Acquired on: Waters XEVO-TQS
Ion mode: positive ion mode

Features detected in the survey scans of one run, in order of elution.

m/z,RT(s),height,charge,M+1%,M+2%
131.120,115,2.0e7,-,-,-
505.824,115,1.8e7,-,-,-
130.992,115,1.5e7,-,-,-
129.967,115,1.3e7,-,-,-
130.095,115,1.3e7,-,-,-
130.287,115,1.2e7,-,-,-
130.031,115,1.2e7,-,-,-
129.839,115,1.1e7,-,-,-
130.159,115,1.1e7,-,-,-
129.711,115,1.1e7,-,-,-
129.775,115,9.5e6,-,-,-
130.351,115,9.5e6,-,-,-
130.223,115,9.4e6,-,-,-
506.912,115,8.4e6,-,-,-
507.168,115,7.1e6,-,-,-
130.415,115,6.9e6,-,-,-
220.963,115,5.8e6,-,-,-
170.951,115,5.3e6,-,-,-
356.773,115,5.3e6,-,-,-
357.413,115,5.2e6,-,-,-
292.936,115,4.3e6,-,-,-
174.025,115,3.6e6,-,-,-
463.376,115,3.4e6,-,-,-
506.400,117,2.7e7,-,-,-
506.528,117,2.3e7,-,-,-
505.760,117,1.4e7,-,-,-
418.239,117,8.1e6,-,-,-
507.360,117,7.8e6,-,-,-
507.424,117,7.5e6,-,-,-
418.303,117,7.1e6,-,-,-
400.759,117,6.0e6,-,-,-
176.779,117,4.8e6,-,-,-
171.272,117,4.1e6,-,-,-
222.948,117,3.7e6,-,-,-
177.163,117,3.7e6,-,-,-
171.400,117,3.6e6,-,-,-
506.272,119,2.6e7,-,-,-
113.125,119,1.1e7,-,-,-
112.932,119,9.5e6,-,-,-
112.612,119,7.8e6,-,-,-
112.676,119,7.0e6,-,-,-
357.029,119,6.4e6,-,-,-
221.732,119,4.6e6,-,-,-
103.775,119,4.2e6,-,-,-
103.711,119,4.0e6,-,-,-
506.144,121,2.7e7,-,-,-
506.336,121,2.6e7,-,-,-
505.952,121,2.3e7,-,-,-
506.656,121,1.6e7,-,-,-
506.720,121,1.1e7,-,-,-
506.976,121,8.4e6,-,-,-
507.040,121,7.9e6,-,-,-
445.129,121,7.4e6,-,-,-
418.431,121,7.4e6,-,-,-
417.982,121,7.3e6,-,-,-
445.193,121,6.7e6,-,-,-
489.114,121,6.1e6,-,-,-
489.498,121,5.3e6,-,-,-
150.331,121,4.7e6,-,-,-
488.794,121,3.8e6,-,-,-
489.178,123,7.9e6,-,-,-
507.296,123,7.6e6,-,-,-
121.706,123,6.4e6,-,-,-
148.859,123,5.8e6,-,-,-
170.887,123,4.7e6,-,-,-
224.229,123,4.4e6,-,-,-
149.179,123,4.2e6,-,-,-
507.617,123,3.7e6,-,-,-
133.938,123,3.4e6,-,-,-
444.745,125,6.2e6,-,-,-
313.041,125,6.1e6,-,-,-
507.489,125,6.1e6,-,-,-
489.242,125,5.9e6,-,-,-
550.384,127,4.1e7,-,-,-
550.191,127,4.0e7,-,-,-
550.064,127,3.8e7,-,-,-
550.127,127,3.6e7,-,-,-
549.999,127,3.3e7,-,-,-
110.947,127,2.3e7,-,-,-
110.819,127,2.1e7,-,-,-
111.075,127,2.1e7,-,-,-
110.883,127,1.9e7,-,-,-
111.203,127,1.8e7,-,-,-
110.755,127,1.8e7,-,-,-
111.139,127,1.7e7,-,-,-
549.743,127,1.6e7,-,-,-
110.691,127,1.6e7,-,-,-
111.267,127,1.6e7,-,-,-
111.331,127,1.2e7,-,-,-
551.344,127,1.1e7,-,-,-
551.600,127,9.7e6,-,-,-
549.679,127,8.5e6,-,-,-
111.396,127,8.4e6,-,-,-
112.740,127,7.2e6,-,-,-
418.495,127,6.7e6,-,-,-
195.221,127,6.2e6,-,-,-
121.578,127,4.6e6,-,-,-
356.709,127,4.5e6,-,-,-
549.807,129,2.3e7,-,-,-
505.888,129,2.2e7,-,-,-
111.011,129,2.1e7,-,-,-
550.768,129,1.6e7,-,-,-
233.642,129,1.4e7,-,-,-
462.544,129,1.3e7,-,-,-
401.144,129,1.0e7,-,-,-
507.104,129,9.7e6,-,-,-
551.088,129,9.7e6,-,-,-
113.061,129,9.7e6,-,-,-
112.804,129,9.4e6,-,-,-
113.253,129,9.1e6,-,-,-
418.047,129,8.3e6,-,-,-
418.175,129,8.1e6,-,-,-
418.367,129,7.9e6,-,-,-
113.189,129,7.8e6,-,-,-
112.868,129,7.3e6,-,-,-
357.285,129,6.3e6,-,-,-
400.695,129,6.2e6,-,-,-
418.559,129,6.2e6,-,-,-
221.283,129,6.0e6,-,-,-
176.971,129,5.7e6,-,-,-
417.726,129,5.6e6,-,-,-
533.418,129,5.1e6,-,-,-
533.098,129,5.0e6,-,-,-
224.357,129,3.8e6,-,-,-
462.032,132,1.8e7,-,-,-
462.160,132,1.8e7,-,-,-
462.096,132,1.7e7,-,-,-
462.480,132,1.6e7,-,-,-
233.834,132,1.5e7,-,-,-
506.784,132,9.3e6,-,-,-
401.400,132,8.9e6,-,-,-
400.888,132,8.9e6,-,-,-
110.563,132,7.8e6,-,-,-
400.824,132,7.5e6,-,-,-
445.257,132,7.4e6,-,-,-
357.349,132,7.3e6,-,-,-
312.785,132,7.2e6,-,-,-
532.970,132,7.2e6,-,-,-
100.380,132,6.5e6,-,-,-
128.174,132,6.4e6,-,-,-
216.865,132,6.4e6,-,-,-
463.184,132,5.9e6,-,-,-
356.901,132,5.9e6,-,-,-
313.361,132,5.6e6,-,-,-
533.482,132,5.5e6,-,-,-
533.290,132,5.5e6,-,-,-
533.162,132,5.4e6,-,-,-
217.057,132,5.3e6,-,-,-
217.121,132,5.1e6,-,-,-
216.993,132,5.0e6,-,-,-
220.835,132,4.5e6,-,-,-
461.840,134,1.3e7,-,-,-
461.776,134,1.2e7,-,-,-
233.514,134,1.1e7,-,-,-
233.450,134,1.0e7,-,-,-
401.208,134,8.9e6,-,-,-
313.169,134,8.1e6,-,-,-
445.449,134,7.3e6,-,-,-
312.977,134,7.2e6,-,-,-
312.849,134,6.7e6,-,-,-
356.965,134,6.4e6,-,-,-
445.065,134,6.3e6,-,-,-
444.873,134,5.9e6,-,-,-
445.001,134,5.9e6,-,-,-
488.986,134,5.8e6,-,-,-
489.370,134,5.4e6,-,-,-
462.800,134,5.2e6,-,-,-
222.244,134,5.1e6,-,-,-
313.489,134,4.9e6,-,-,-
313.425,134,4.9e6,-,-,-
357.477,134,4.8e6,-,-,-
462.992,134,4.4e6,-,-,-
326.807,134,4.0e6,-,-,-
194.133,134,3.7e6,-,-,-
113.765,134,3.5e6,-,-,-
239.277,134,3.5e6,-,-,-
233.706,136,1.5e7,-,-,-
233.898,136,1.5e7,-,-,-
462.608,136,9.2e6,-,-,-
506.848,136,8.3e6,-,-,-
313.105,136,8.1e6,-,-,-
233.386,136,7.9e6,-,-,-
489.050,136,7.3e6,-,-,-
507.553,136,5.8e6,-,-,-
533.354,136,5.7e6,-,-,-
489.434,136,5.4e6,-,-,-
533.610,136,4.9e6,-,-,-
488.858,136,4.9e6,-,-,-
533.034,136,4.7e6,-,-,-
182.158,136,4.0e6,-,-,-
594.110,138,5.0e7,-,-,-
594.430,138,4.7e7,-,-,-
594.366,138,4.6e7,-,-,-
593.918,138,4.2e7,-,-,-
594.494,138,4.1e7,-,-,-
506.208,138,2.8e7,-,-,-
506.080,138,2.5e7,-,-,-
506.016,138,2.5e7,-,-,-
594.814,138,2.2e7,-,-,-
595.006,138,1.5e7,-,-,-
401.080,138,1.0e7,-,-,-
401.336,138,1.0e7,-,-,-
112.997,138,8.3e6,-,-,-
417.918,138,8.0e6,-,-,-
417.854,138,7.9e6,-,-,-
401.016,138,7.8e6,-,-,-
505.696,138,7.3e6,-,-,-
489.306,138,6.6e6,-,-,-
488.922,138,5.4e6,-,-,-
176.907,138,4.5e6,-,-,-
114.277,138,4.5e6,-,-,-
135.859,138,4.1e6,-,-,-
506.464,140,2.2e7,-,-,-
506.592,140,1.7e7,-,-,-
551.024,140,1.1e7,-,-,-
227.110,140,8.3e6,-,-,-
507.232,140,6.6e6,-,-,-
149.691,140,5.2e6,-,-,-
489.498,140,4.8e6,-,-,-
129.967,140,4.8e6,-,-,-
223.076,140,4.6e6,-,-,-
233.962,142,1.5e7,-,-,-
234.090,142,1.4e7,-,-,-
234.154,142,1.4e7,-,-,-
220.899,142,5.6e6,-,-,-
577.337,142,5.4e6,-,-,-
221.027,142,5.2e6,-,-,-
233.578,144,1.6e7,-,-,-
237.868,144,8.3e6,-,-,-
113.381,144,6.1e6,-,-,-
150.075,144,5.5e6,-,-,-
327.960,144,5.3e6,-,-,-
104.095,144,4.9e6,-,-,-
148.602,144,4.1e6,-,-,-
638.284,146,4.1e7,-,-,-
637.836,146,2.4e7,-,-,-
637.772,146,1.7e7,-,-,-
639.565,146,1.1e7,-,-,-
639.629,146,9.4e6,-,-,-
121.898,146,9.0e6,-,-,-
639.693,146,8.0e6,-,-,-
113.317,146,7.5e6,-,-,-
639.821,146,6.2e6,-,-,-
222.116,146,5.7e6,-,-,-
221.219,146,5.5e6,-,-,-
160.706,146,4.8e6,-,-,-
639.309,148,1.3e7,-,-,-
216.801,148,1.3e7,-,-,-
216.993,148,1.2e7,-,-,-
235.499,148,1.1e7,-,-,-
217.377,148,9.5e6,-,-,-
270.973,148,6.6e6,-,-,-
221.155,148,6.1e6,-,-,-
227.431,148,6.0e6,-,-,-
221.091,148,5.9e6,-,-,-
234.026,150,1.6e7,-,-,-
216.865,150,1.4e7,-,-,-
217.121,150,1.3e7,-,-,-
216.929,150,1.3e7,-,-,-
217.313,150,1.3e7,-,-,-
217.057,150,1.2e7,-,-,-
235.435,150,9.3e6,-,-,-
235.371,150,8.8e6,-,-,-
271.037,150,7.1e6,-,-,-
172.873,150,6.7e6,-,-,-
173.193,150,6.7e6,-,-,-
122.282,150,6.1e6,-,-,-
234.346,150,5.8e6,-,-,-
172.745,150,5.4e6,-,-,-
148.730,150,4.9e6,-,-,-
238.316,150,4.5e6,-,-,-
172.616,150,4.4e6,-,-,-
135.923,150,3.7e6,-,-,-
233.770,152,1.6e7,-,-,-
234.218,152,1.3e7,-,-,-
130.736,152,1.2e7,-,-,-
194.965,152,4.9e6,-,-,-
172.680,152,4.2e6,-,-,-
292.936,152,3.6e6,-,-,-
682.266,154,3.6e7,-,-,-
682.394,154,3.5e7,-,-,-
682.010,154,3.2e7,-,-,-
682.330,154,3.1e7,-,-,-
682.202,154,3.1e7,-,-,-
682.458,154,3.1e7,-,-,-
682.138,154,3.0e7,-,-,-
682.586,154,3.0e7,-,-,-
681.946,154,3.0e7,-,-,-
682.074,154,2.9e7,-,-,-
682.522,154,2.9e7,-,-,-
682.650,154,2.3e7,-,-,-
682.714,154,2.0e7,-,-,-
681.882,154,1.9e7,-,-,-
682.842,154,1.6e7,-,-,-
683.098,154,1.5e7,-,-,-
682.970,154,1.5e7,-,-,-
683.034,154,1.4e7,-,-,-
683.226,154,1.4e7,-,-,-
682.906,154,1.4e7,-,-,-
682.778,154,1.3e7,-,-,-
683.162,154,1.2e7,-,-,-
681.818,154,1.2e7,-,-,-
683.354,154,1.1e7,-,-,-
683.546,154,1.1e7,-,-,-
683.290,154,1.0e7,-,-,-
341.726,154,8.1e6,-,-,-
341.982,154,7.8e6,-,-,-
341.790,154,7.1e6,-,-,-
333.466,154,6.8e6,-,-,-
333.018,154,5.6e6,-,-,-
161.090,154,4.5e6,-,-,-
195.221,154,4.2e6,-,-,-
162.883,156,9.3e6,-,-,-
163.011,156,7.8e6,-,-,-
683.418,156,7.6e6,-,-,-
163.203,156,7.5e6,-,-,-
162.819,156,7.0e6,-,-,-
341.854,156,6.8e6,-,-,-
162.947,156,5.9e6,-,-,-
162.755,156,5.2e6,-,-,-
341.534,156,5.2e6,-,-,-
162.627,156,4.6e6,-,-,-
193.941,156,4.0e6,-,-,-
163.267,158,6.6e6,-,-,-
163.075,158,5.8e6,-,-,-
333.338,158,5.2e6,-,-,-
104.159,158,5.0e6,-,-,-
147.386,158,4.8e6,-,-,-
418.111,158,3.9e6,-,-,-
103.903,160,5.2e6,-,-,-
171.208,160,4.3e6,-,-,-
103.839,162,5.0e6,-,-,-
195.285,162,5.0e6,-,-,-
149.627,162,4.6e6,-,-,-
220.899,162,4.1e6,-,-,-
363.752,164,1.0e7,-,-,-
372.268,164,9.5e6,-,-,-
363.816,164,9.4e6,-,-,-
363.496,164,8.5e6,-,-,-
372.396,164,7.6e6,-,-,-
363.944,164,7.1e6,-,-,-
363.432,164,7.0e6,-,-,-
726.759,164,6.3e6,-,-,-
356.901,164,5.6e6,-,-,-
136.051,164,5.2e6,-,-,-
238.316,164,4.9e6,-,-,-
221.283,164,4.5e6,-,-,-
372.716,164,4.2e6,-,-,-
372.075,164,3.9e6,-,-,-
182.030,164,3.8e6,-,-,-
130.608,166,1.0e7,-,-,-
357.157,166,6.4e6,-,-,-
357.221,166,5.5e6,-,-,-
136.243,166,4.7e6,-,-,-
74.379,166,4.7e6,-,-,-
122.218,168,6.2e6,-,-,-
356.965,168,5.7e6,-,-,-
357.029,168,5.5e6,-,-,-
131.184,170,1.8e7,-,-,-
130.864,170,1.7e7,-,-,-
131.376,170,1.2e7,-,-,-
222.244,170,5.4e6,-,-,-
121.770,172,6.0e6,-,-,-
224.037,172,4.5e6,-,-,-
194.069,172,4.2e6,-,-,-
122.026,174,8.3e6,-,-,-
385.521,174,6.4e6,-,-,-
385.201,174,6.3e6,-,-,-
394.229,174,5.1e6,-,-,-
194.773,174,4.3e6,-,-,-
176.779,174,3.5e6,-,-,-
136.115,176,5.9e6,-,-,-
223.909,176,5.2e6,-,-,-
394.293,176,4.9e6,-,-,-
223.845,176,4.5e6,-,-,-
227.431,176,4.2e6,-,-,-
221.668,176,4.0e6,-,-,-
224.229,176,3.8e6,-,-,-
220.707,176,3.3e6,-,-,-
176.907,176,3.1e6,-,-,-
394.485,178,6.4e6,-,-,-
171.336,178,4.7e6,-,-,-
195.029,178,4.6e6,-,-,-
372.780,178,4.4e6,-,-,-
170.695,178,4.4e6,-,-,-
222.884,178,2.9e6,-,-,-
121.962,180,7.2e6,-,-,-
121.834,180,6.1e6,-,-,-
171.208,180,5.4e6,-,-,-
104.159,180,4.7e6,-,-,-
68.487,180,4.2e6,-,-,-
121.578,180,4.1e6,-,-,-
117.864,180,4.0e6,-,-,-
136.307,180,3.6e6,-,-,-
227.495,180,3.2e6,-,-,-
122.154,183,9.9e6,-,-,-
127.918,183,6.7e6,-,-,-
171.016,183,5.8e6,-,-,-
160.834,183,4.9e6,-,-,-
161.346,183,4.7e6,-,-,-
